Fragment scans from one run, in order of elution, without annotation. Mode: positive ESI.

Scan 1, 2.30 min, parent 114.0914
strong (>30%): 114.0912
medium (5-30%): 91.5403

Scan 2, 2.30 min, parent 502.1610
strong (>30%): 151.1131 155.0312 178.0080 186.0784 193.0798 195.1961 199.9744 204.0658 209.0600 267.1268 283.1372 308.0933 320.0252 354.0096 355.0278 363.0814 369.1025 385.8878 386.1964 399.6570 401.0492 407.0070 438.1291 479.0515 483.0673 486.1438 491.4399 499.7911

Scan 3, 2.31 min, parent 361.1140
strong (>30%): 105.0309 140.0737 163.0775 165.0903 169.0861 181.0445 185.0801 201.1287 206.0842 219.0664 235.0832 281.0903 303.8717 317.1122 331.2027 343.1261 345.9543 359.2354
medium (5-30%): 183.1127 252.8096 335.1652 343.0972 343.1122

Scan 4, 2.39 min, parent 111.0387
strong (>30%): 88.0012 88.0240 91.0217 96.0101 99.0136 108.0141 109.0351

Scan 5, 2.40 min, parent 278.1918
strong (>30%): 95.0463 117.0919 137.0666 139.0778 149.0212 162.0418 205.0979 207.1586 217.1087 223.1025 243.1247 244.1670 247.0801 258.9212 260.1062 261.1331 261.1588 268.1443
medium (5-30%): 167.1169 207.1328 262.1364

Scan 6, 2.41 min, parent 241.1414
strong (>30%): 123.1196 241.1400
medium (5-30%): 97.0630 107.0823 123.0826 126.1047 128.1107 145.1014 168.9931 177.1259 181.1302 184.9980 198.9581 201.9952 212.1412 225.1055

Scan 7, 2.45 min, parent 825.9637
strong (>30%): 196.0887 261.9049 337.9019 339.9353 361.2202 364.9096 665.0844 689.6283 693.9817 754.0142 788.2722 825.9580
medium (5-30%): 255.9996 303.0684 305.1137 365.0843 409.1798 427.9156 440.0829 480.9463 541.0295 543.0103 547.1364 636.0772 645.0633 653.3652 686.3172 822.0140

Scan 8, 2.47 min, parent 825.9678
strong (>30%): 228.8944 231.0590 243.8971 244.9227 253.0975 263.9050 279.1208 287.0848 318.0937 331.1414 355.9650 449.9085 451.2293 465.2209 469.9247 539.0892 563.9056 575.0968 583.9230 584.9692 613.2329 723.0063 801.7416 822.0370 825.9700
medium (5-30%): 357.1287 367.1537 417.4042

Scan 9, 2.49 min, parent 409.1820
strong (>30%): 89.0600 120.0795 149.0213 149.0966 177.1181 189.0844 197.1257 229.1773 260.1577 261.0595 265.1030 272.0291 278.1652 297.1657 299.0810 317.2044 338.1711 339.0856 369.2059 409.1824
medium (5-30%): 188.0661 294.1713 346.1321 382.1093
weak (<5%): 169.9845 394.6734

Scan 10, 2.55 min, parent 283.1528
strong (>30%): 283.1519
medium (5-30%): 100.0470 105.0717 106.8521 113.0637 139.1178 140.0738 142.1282 155.8194 162.8249 167.1119 169.0862 191.1127 207.9808 227.0724 231.1436 231.1678 241.0183 243.0161 248.0719 251.0839 259.0354 260.1481 260.2026 261.8631 264.9055 265.1414 271.0463

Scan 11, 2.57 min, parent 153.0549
strong (>30%): 93.0338 107.9461 111.0435 113.0341 123.0648 125.0583 135.0655 153.0527

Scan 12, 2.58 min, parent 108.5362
strong (>30%): 98.5120

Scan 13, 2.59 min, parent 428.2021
strong (>30%): 184.0720 186.1057 188.0907 289.1804 302.1210 391.1663 422.1902 428.1979
medium (5-30%): 117.0899 147.0790 149.1014 217.1449 232.9333 235.1047 244.8761 245.1250 265.1418 377.1862 401.0694 426.3012

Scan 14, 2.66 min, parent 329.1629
strong (>30%): 107.0493 109.1017 125.0621 149.0592 151.1132 169.1043 173.0592 184.0583 247.0897 270.8630 271.0627 272.1012 282.0713 285.0808 297.0834 309.1727 327.2207
medium (5-30%): 233.1427 269.1318 283.0704

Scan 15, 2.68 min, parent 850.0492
strong (>30%): 239.1270 272.9149 381.1965 398.1325 449.9716 451.9456 493.1161 555.1730 563.9766 564.1745 611.9731 650.2134 655.9676 675.9769 695.9858 745.0883 757.1781 783.2846 807.9954 808.9962 810.0486 845.3636
medium (5-30%): 248.9180 276.9661 299.9306 337.9772 531.1747 653.1263

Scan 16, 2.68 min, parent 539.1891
strong (>30%): 151.0399 245.0004 267.1573 277.1150 283.1540 343.0910 409.0913 505.2369 539.1916
medium (5-30%): 104.1080 175.0393 181.0574 199.0254 270.0815 294.9217 305.1415 324.1568 324.1890 327.0157 327.0840 354.7245 357.1248 387.0329 431.1457 445.1603 470.2467 491.2373 537.2490

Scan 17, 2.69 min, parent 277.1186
strong (>30%): 83.0216 87.9527 107.0391 111.0413 120.0798 121.0808 125.0532 147.1150 155.0831 166.0843 167.0964 167.1246 171.1293 186.1028 204.0970 205.1251 211.1260 215.0961 221.1175 231.1131 232.1510 237.0349 241.1046 241.1262 242.0841 242.1441 259.1037
medium (5-30%): 249.1155

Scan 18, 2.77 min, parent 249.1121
strong (>30%): 143.0516 187.0750 189.0952 197.1200 204.0728 209.1089 214.1205 229.9753 238.1258 249.1148
medium (5-30%): 116.9543 117.0876 123.9883 133.8230 137.0038 150.1372 161.0968 169.0758 171.0851 215.1311 216.0768 218.0949 232.1117 233.2185

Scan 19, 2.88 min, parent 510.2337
strong (>30%): 211.0759 259.1551 267.1625 277.1224 283.1467 311.0877 329.1029
medium (5-30%): 194.0730 198.8909 211.0973 225.0847 232.1512 235.1169 236.0842 238.0922 253.0836 253.1134 268.1608 269.1307 296.1339 312.9769 313.0930 313.1487 321.9273 327.1489 356.2164 427.0403 437.2269

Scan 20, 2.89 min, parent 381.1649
strong (>30%): 381.1642
medium (5-30%): 83.0452 140.0809 147.0814 149.0966 152.0384 155.1055 163.0749 179.1053 208.0496 258.0234 261.1399 271.0954 329.1728 335.0526 345.1485 346.1456 346.1802 347.1166 356.0363 356.1939 363.1620 363.1997 363.2711 365.8978 379.1319 379.1888 379.2352

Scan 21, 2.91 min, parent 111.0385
strong (>30%): 81.5214 87.4817 98.5140 99.5316 108.5355

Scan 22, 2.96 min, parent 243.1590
strong (>30%): 93.0663 98.9760 101.0616 107.0844 121.0639 135.0446 141.0967 143.1063 167.1015 175.0182 179.0679 183.0990 207.0970 208.1585 225.0786 225.1160 227.1712 227.1981 243.1609
medium (5-30%): 158.9893 183.1504 207.1472 208.1384

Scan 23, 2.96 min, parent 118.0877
strong (>30%): 118.0852
medium (5-30%): 99.0532 100.0211

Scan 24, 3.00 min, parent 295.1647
strong (>30%): 95.0813 103.0720 123.0780 139.0493 151.0374 157.0899 173.0957 179.0200 191.0905 195.0961 219.0825 227.0872 237.1084 247.1083 255.2334 266.0422 277.2704 279.0509 295.1674
medium (5-30%): 181.0506 196.0190 203.1070 277.1965

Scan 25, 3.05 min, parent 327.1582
strong (>30%): 123.0825 133.0646 137.0607 138.0623 139.1084 151.0741 163.0728 177.0969 179.1079 204.0795 224.1104 227.1623 233.1093 237.1024 261.0338 263.1064 265.1256 267.0941 269.9510 274.1480 275.1627 295.1423 303.0546 325.2100 327.1546
medium (5-30%): 85.9765 185.1198 258.1543

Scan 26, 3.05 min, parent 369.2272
strong (>30%): 209.1493 216.1208 255.1193 293.1798 331.2137 351.2362 362.1428 367.1651 367.2082 369.2220
medium (5-30%): 117.0942 175.1498 195.1462 224.1075 235.0254 267.1233 270.1339 299.2357 301.1266 301.1508 310.0121 323.0912 324.9018 341.1277

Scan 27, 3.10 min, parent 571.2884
strong (>30%): 163.0753 167.0727 168.0770 307.1123 307.1558 309.1443 310.1523 405.1936 553.6895
medium (5-30%): 110.0340 115.0509 145.0943 181.0906 207.1084 216.9985 245.0628 262.0337 276.9497 283.0772 288.1031 302.2489 308.1529 329.1620 361.1834 372.1593 416.0407 490.1587 569.2670

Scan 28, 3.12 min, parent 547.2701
strong (>30%): 137.0597 149.0601 157.1249 167.0693 171.0435 181.0473 193.1158 194.9352 204.0801 224.9415 231.1436 234.0876 245.0954 260.9245 268.1184 285.1384 285.1714 307.1451 315.1188 338.1015 358.1212 375.9478 411.9512 465.2465 473.6802 509.4955 513.0555 526.1149

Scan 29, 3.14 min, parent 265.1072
strong (>30%): 125.0577 141.0897 167.1068 173.0569 190.0613 191.1154 197.1145 205.0874 207.1330 209.1234 217.0830 225.1115 230.1232 233.0759 235.1016 243.0409 249.1456 249.1721
medium (5-30%): 168.0925 213.8792

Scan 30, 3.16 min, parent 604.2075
strong (>30%): 602.0358 604.2126
medium (5-30%): 181.0527 198.9918 199.0675 233.1094 259.1679 267.1071 322.0807 323.2270 334.1508 342.1529 353.1950 367.2109 370.1003 375.1735 396.2784 425.6693 440.1430 441.1443 442.1630 459.1394 500.4895 503.3443 557.7572 561.0250 561.1474 579.1564

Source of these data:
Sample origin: Homo sapiens
Mass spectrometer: maXis
Study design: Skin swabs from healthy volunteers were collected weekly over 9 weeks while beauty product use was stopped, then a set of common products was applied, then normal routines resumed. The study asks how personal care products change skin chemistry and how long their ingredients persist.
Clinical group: healthy
Material: skin swab, Foot
Time: week 1.5
Method: C18 positive ESI, maXis Q-TOF
Treatment: no beauty products
Project: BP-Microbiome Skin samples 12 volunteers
